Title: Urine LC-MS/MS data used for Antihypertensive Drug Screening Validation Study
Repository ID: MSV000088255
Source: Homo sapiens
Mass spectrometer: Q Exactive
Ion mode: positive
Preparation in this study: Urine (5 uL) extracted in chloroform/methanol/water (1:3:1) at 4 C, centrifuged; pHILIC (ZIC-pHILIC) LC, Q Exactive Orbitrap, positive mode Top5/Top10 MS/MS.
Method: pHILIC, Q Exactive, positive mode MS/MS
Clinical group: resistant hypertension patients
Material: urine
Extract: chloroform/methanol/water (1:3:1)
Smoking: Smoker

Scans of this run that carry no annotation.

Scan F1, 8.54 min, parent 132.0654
peakList <- data.frame(mass = c(55.0183, 58.0651, 62.9289, 70.0650, 72.0447, 72.0805, 79.9711, 84.0298, 85.9538, 86.0597, 88.0754, 90.0548, 114.0553, 114.0912),
  abundance = c(8, 22, 9, 36, 91, 10, 8, 9, 9, 20, 21, 100, 49, 42))

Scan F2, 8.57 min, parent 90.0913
peakList <- data.frame(mass = c(56.0494, 57.0578, 70.0649, 72.0811, 73.0839, 90.0912),
  abundance = c(1, 2, 11, 100, 1, 45))

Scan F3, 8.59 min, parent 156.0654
peakList <- data.frame(mass = c(68.0499, 80.0492, 81.0572, 82.0654, 86.0597, 95.0601, 96.0809, 109.0526, 110.0598, 113.1069, 114.0552, 128.0712, 138.0554, 156.0648),
  abundance = c(12, 21, 11, 16, 46, 7, 7, 83, 34, 22, 17, 22, 100, 51))

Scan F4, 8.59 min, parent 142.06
peakList <- data.frame(mass = c(54.0342, 55.0376, 68.0497, 69.0529, 95.0601, 96.0637, 97.0657, 97.0719, 98.0795, 124.0587),
  abundance = c(3, 2, 4, 4, 22, 100, 3, 26, 3, 4))

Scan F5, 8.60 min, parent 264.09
peakList <- data.frame(mass = c(56.0498, 58.9952, 68.0497, 74.0057, 83.0492, 84.0443, 88.0393, 97.0104, 116.0164, 120.9952, 122.0268, 130.0501, 162.0215, 218.0852),
  abundance = c(25, 6, 16, 18, 9, 49, 27, 8, 37, 22, 18, 72, 100, 6))

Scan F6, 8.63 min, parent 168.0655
peakList <- data.frame(mass = c(53.0390, 67.0540, 80.0491, 93.0573, 94.0652, 96.0446, 108.0444, 112.0389, 122.0603, 123.0680, 126.0544, 140.0699, 150.0551, 168.0659),
  abundance = c(5, 5, 4, 3, 11, 8, 22, 12, 100, 6, 9, 15, 96, 47))

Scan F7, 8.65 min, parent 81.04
peakList <- data.frame(mass = c(51.8967, 53.9978, 54.0343),
  abundance = c(2, 34, 100))

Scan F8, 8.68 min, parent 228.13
peakList <- data.frame(mass = c(70.0650, 86.0710, 87.0749, 110.0706, 114.0657, 115.0624, 115.0694, 166.0974, 210.1118),
  abundance = c(4, 3, 2, 2, 100, 15, 79, 4, 2))

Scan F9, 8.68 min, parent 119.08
peakList <- data.frame(mass = c(58.0656, 73.0395, 76.0759, 101.0713, 119.0818),
  abundance = c(100, 17, 63, 35, 5))

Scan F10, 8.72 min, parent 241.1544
peakList <- data.frame(mass = c(58.0652, 70.0650, 84.0810, 98.0960, 114.0553, 125.0228, 128.1070, 144.1012, 168.1030, 196.0960, 241.1532),
  abundance = c(32, 6, 15, 2, 1, 1, 3, 1, 1, 4, 100))

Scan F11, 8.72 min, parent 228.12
peakList <- data.frame(mass = c(70.0649, 86.0709, 87.0742, 114.0657, 115.0624, 115.0694, 166.0974),
  abundance = c(2, 4, 2, 100, 14, 78, 2))

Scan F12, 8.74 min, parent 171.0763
peakList <- data.frame(mass = c(68.0498, 81.0447, 95.0602, 96.0686, 97.0759, 125.0707, 125.1081, 171.0753),
  abundance = c(6, 5, 42, 78, 18, 46, 5, 100))

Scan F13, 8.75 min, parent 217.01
peakList <- data.frame(mass = c(62.9294, 69.0335, 72.0806, 73.0839, 109.9656, 112.0510, 122.9615, 123.9819, 125.0228, 136.9772, 151.9770, 175.9879, 193.9981, 217.0138),
  abundance = c(43, 2, 7, 2, 3, 5, 13, 8, 9, 2, 3, 4, 100, 15))

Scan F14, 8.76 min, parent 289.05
peakList <- data.frame(mass = c(62.9294, 67.0544, 85.0286, 112.0510, 113.0601, 114.0656, 122.9615, 123.9818, 151.9770, 166.0041, 175.9879, 193.9979, 217.0131, 289.0473),
  abundance = c(56, 3, 3, 3, 22, 27, 15, 10, 3, 3, 5, 100, 14, 59))

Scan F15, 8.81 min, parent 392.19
peakList <- data.frame(mass = c(71.0004, 79.0292, 86.0711, 114.0668, 124.0514, 142.0609, 166.0728, 167.0556, 204.0170, 216.1042, 249.0946),
  abundance = c(1, 2, 2, 100, 7, 2, 84, 18, 2, 8, 2))

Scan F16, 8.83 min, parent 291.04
peakList <- data.frame(mass = c(64.9274, 71.0605, 111.9644, 112.0510, 123.9648, 124.9589, 125.9800, 138.9755, 153.9742, 168.0018, 177.9865, 195.9967, 219.0135, 291.0433),
  abundance = c(50, 2, 4, 6, 3, 16, 11, 2, 4, 2, 5, 100, 11, 49))

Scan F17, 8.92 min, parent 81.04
peakList <- data.frame(mass = c(53.9978, 54.0343),
  abundance = c(40, 100))

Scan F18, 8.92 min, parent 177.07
peakList <- data.frame(mass = c(79.0545, 82.0441, 106.0651, 108.0443, 112.0395, 133.0524, 136.0484, 149.0713, 177.0664),
  abundance = c(3, 2, 4, 3, 25, 3, 97, 5, 100))

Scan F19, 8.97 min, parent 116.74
peakList <- data.frame(mass = c(59.0494, 72.0445, 72.0810, 74.0964, 86.1074, 90.8634),
  abundance = c(53, 70, 100, 56, 53, 58))

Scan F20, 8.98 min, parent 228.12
peakList <- data.frame(mass = c(86.0711, 87.0749, 114.0657, 115.0624, 115.0694),
  abundance = c(5, 2, 100, 13, 79))

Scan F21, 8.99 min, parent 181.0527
peakList <- data.frame(mass = c(53.0023, 53.0389, 61.0284, 65.0058, 69.0336, 71.0492, 75.0264, 81.0336, 87.0264, 99.0437, 103.0208, 133.0320, 163.0415, 181.0525),
  abundance = c(5, 6, 9, 8, 100, 5, 6, 8, 9, 9, 7, 17, 20, 9))

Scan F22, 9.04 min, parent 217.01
peakList <- data.frame(mass = c(62.9291, 71.0606, 104.9508, 109.9656, 112.0497, 121.9655, 122.9618, 123.9819, 136.9773, 151.9771, 166.0041, 175.9872, 193.9983, 217.0138),
  abundance = c(44, 2, 1, 2, 4, 2, 13, 7, 1, 3, 3, 4, 100, 16))

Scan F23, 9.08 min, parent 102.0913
peakList <- data.frame(mass = c(57.0452, 57.0578, 60.0448, 84.0810, 85.0889, 102.0910),
  abundance = c(8, 6, 2, 100, 72, 89))

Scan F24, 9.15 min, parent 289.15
peakList <- data.frame(mass = c(62.9293, 71.0605, 85.0286, 86.0710, 112.0499, 114.0656, 122.9614, 123.9818, 166.0020, 175.9878, 193.9979, 217.0139),
  abundance = c(33, 1, 7, 2, 2, 100, 13, 7, 1, 2, 71, 7))

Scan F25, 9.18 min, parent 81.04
peakList <- data.frame(mass = c(53.9977, 54.0343, 56.9264),
  abundance = c(39, 100, 2))

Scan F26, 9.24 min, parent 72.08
peakList <- data.frame(mass = c(55.0547, 56.0498, 57.0575, 72.0810),
  abundance = c(19, 1, 10, 100))

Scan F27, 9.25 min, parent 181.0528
peakList <- data.frame(mass = c(53.0389, 65.0387, 69.0335, 71.0492, 81.0337, 82.0413, 85.0107, 87.0264, 99.0437, 103.0218, 115.0215, 145.0329, 163.0415, 181.0526),
  abundance = c(10, 4, 100, 3, 13, 4, 8, 11, 23, 4, 9, 18, 16, 4))

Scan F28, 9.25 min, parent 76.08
peakList <- data.frame(mass = c(58.0655, 59.0731),
  abundance = c(100, 59))

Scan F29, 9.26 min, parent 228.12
peakList <- data.frame(mass = c(86.0711, 87.0750, 96.0443, 110.0717, 114.0657, 115.0624, 115.0694),
  abundance = c(5, 1, 5, 5, 100, 14, 80))

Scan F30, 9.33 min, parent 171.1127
peakList <- data.frame(mass = c(56.0499, 57.0575, 72.0448, 81.0448, 84.0446, 84.0810, 95.0600, 96.0684, 108.0805, 111.0919, 125.0706, 125.1077, 130.0503, 171.1134),
  abundance = c(6, 10, 5, 18, 37, 10, 4, 5, 9, 4, 21, 100, 18, 77))

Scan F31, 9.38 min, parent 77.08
peakList <- data.frame(mass = c(58.0655, 59.0624, 59.0688, 60.0766, 77.0788),
  abundance = c(1, 13, 100, 67, 32))

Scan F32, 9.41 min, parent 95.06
peakList <- data.frame(mass = c(53.9978, 54.0343, 67.0289, 68.0497, 95.0601),
  abundance = c(100, 61, 3, 13, 78))

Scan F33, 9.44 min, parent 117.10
peakList <- data.frame(mass = c(58.0655, 59.0731, 76.0760, 100.0754),
  abundance = c(100, 54, 96, 1))

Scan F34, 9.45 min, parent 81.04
peakList <- data.frame(mass = c(53.9978, 54.0343),
  abundance = c(30, 100))

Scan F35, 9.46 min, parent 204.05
peakList <- data.frame(mass = c(57.0337, 58.0655, 60.0810, 84.0809, 85.0286, 144.1012, 145.0493),
  abundance = c(4, 2, 10, 2, 100, 3, 12))

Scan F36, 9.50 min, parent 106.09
peakList <- data.frame(mass = c(58.0656, 88.0753, 89.0834, 106.0868),
  abundance = c(100, 6, 10, 49))

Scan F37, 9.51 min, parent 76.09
peakList <- data.frame(mass = c(58.0655, 59.0731),
  abundance = c(100, 59))

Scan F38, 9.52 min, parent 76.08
peakList <- data.frame(mass = c(58.0655, 59.0731),
  abundance = c(100, 58))

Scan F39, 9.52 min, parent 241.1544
peakList <- data.frame(mass = c(58.0653, 70.0652, 72.0810, 81.0329, 84.0805, 98.0601, 98.0961, 100.1115, 128.1071, 144.1013, 168.1010, 196.0964, 224.0896, 241.1533),
  abundance = c(32, 6, 1, 1, 13, 1, 2, 1, 3, 1, 2, 6, 1, 100))

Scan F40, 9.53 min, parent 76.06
peakList <- data.frame(mass = c(58.0655, 59.0730),
  abundance = c(100, 59))

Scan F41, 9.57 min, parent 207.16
peakList <- data.frame(mass = c(57.0700, 58.0656, 59.0732, 60.0809, 76.0755, 85.0287, 86.0316, 87.0325, 88.0361, 89.0596, 132.1025),
  abundance = c(2, 24, 15, 1, 3, 2, 2, 1, 1, 4, 100))

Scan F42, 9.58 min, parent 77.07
peakList <- data.frame(mass = c(58.0657, 59.0689, 60.0767),
  abundance = c(2, 100, 65))

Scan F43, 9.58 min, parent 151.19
peakList <- data.frame(mass = c(58.0656, 59.0731, 76.0759),
  abundance = c(29, 25, 100))

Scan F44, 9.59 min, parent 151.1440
peakList <- data.frame(mass = c(58.0655, 59.0731, 76.0759),
  abundance = c(32, 27, 100))

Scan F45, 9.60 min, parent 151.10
peakList <- data.frame(mass = c(58.0654, 59.0734, 76.0758),
  abundance = c(31, 23, 100))

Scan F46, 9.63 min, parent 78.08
peakList <- data.frame(mass = c(58.0653, 59.0732, 60.0656, 60.0719, 61.0735, 61.0797, 78.0795),
  abundance = c(100, 63, 6, 16, 5, 12, 30))

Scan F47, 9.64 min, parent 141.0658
peakList <- data.frame(mass = c(54.0342, 68.0497, 81.0447, 82.0525, 95.0600, 99.0549, 123.0546, 141.0652),
  abundance = c(4, 6, 100, 1, 47, 1, 86, 16))

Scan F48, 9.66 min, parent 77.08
peakList <- data.frame(mass = c(58.0654, 59.0688, 60.0766, 77.0788),
  abundance = c(2, 100, 73, 28))

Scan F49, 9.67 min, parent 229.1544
peakList <- data.frame(mass = c(58.0652, 59.0730, 60.0812, 68.0496, 70.0651, 96.0808, 114.0551, 114.0911, 115.0858, 116.0710, 124.0762, 142.0867, 229.1532),
  abundance = c(11, 1, 7, 3, 70, 7, 4, 3, 1, 1, 2, 25, 100))

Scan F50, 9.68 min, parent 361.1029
peakList <- data.frame(mass = c(130.0656, 156.0683, 157.0755, 167.0598, 168.0679, 184.0634, 185.0715, 361.1015),
  abundance = c(3, 8, 10, 1, 2, 1, 100, 10))

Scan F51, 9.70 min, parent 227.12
peakList <- data.frame(mass = c(80.0497, 82.0652, 84.0810, 86.0710, 114.0656, 122.0600, 186.0764, 186.1125),
  abundance = c(1, 2, 49, 2, 100, 2, 2, 8))

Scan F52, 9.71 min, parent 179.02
peakList <- data.frame(mass = c(58.0656, 59.0730, 62.9293, 90.9160, 104.9681, 119.9916, 130.0656, 156.0073, 158.1341),
  abundance = c(49, 4, 4, 3, 5, 11, 3, 100, 3))

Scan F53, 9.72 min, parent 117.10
peakList <- data.frame(mass = c(58.0654, 59.0734, 76.0759),
  abundance = c(92, 52, 100))

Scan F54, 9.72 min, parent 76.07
peakList <- data.frame(mass = c(58.0655, 59.0734),
  abundance = c(100, 58))

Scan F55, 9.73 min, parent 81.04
peakList <- data.frame(mass = c(53.9977, 54.0343, 63.0844),
  abundance = c(33, 100, 3))

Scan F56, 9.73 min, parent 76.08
peakList <- data.frame(mass = c(58.0655, 59.0730),
  abundance = c(100, 61))

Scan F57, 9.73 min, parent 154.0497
peakList <- data.frame(mass = c(53.0391, 63.0231, 68.0134, 80.0492, 81.0336, 96.0442, 108.0443, 109.0527, 110.0597, 126.0554, 136.0393, 141.0416, 149.0712, 154.0503),
  abundance = c(8, 2, 1, 16, 1, 2, 28, 41, 2, 58, 11, 1, 1, 100))

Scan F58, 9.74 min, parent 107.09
peakList <- data.frame(mass = c(58.0652, 59.0689, 62.9819, 89.0785, 90.0871, 107.0898),
  abundance = c(39, 100, 1, 10, 12, 68))

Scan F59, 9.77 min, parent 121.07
peakList <- data.frame(mass = c(58.0656, 59.0688, 60.0447, 61.0478, 75.0634, 80.0497, 103.0586, 104.0659, 121.0696),
  abundance = c(37, 100, 1, 1, 3, 1, 5, 8, 50))

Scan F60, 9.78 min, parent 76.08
peakList <- data.frame(mass = c(58.0655, 59.0730),
  abundance = c(100, 59))
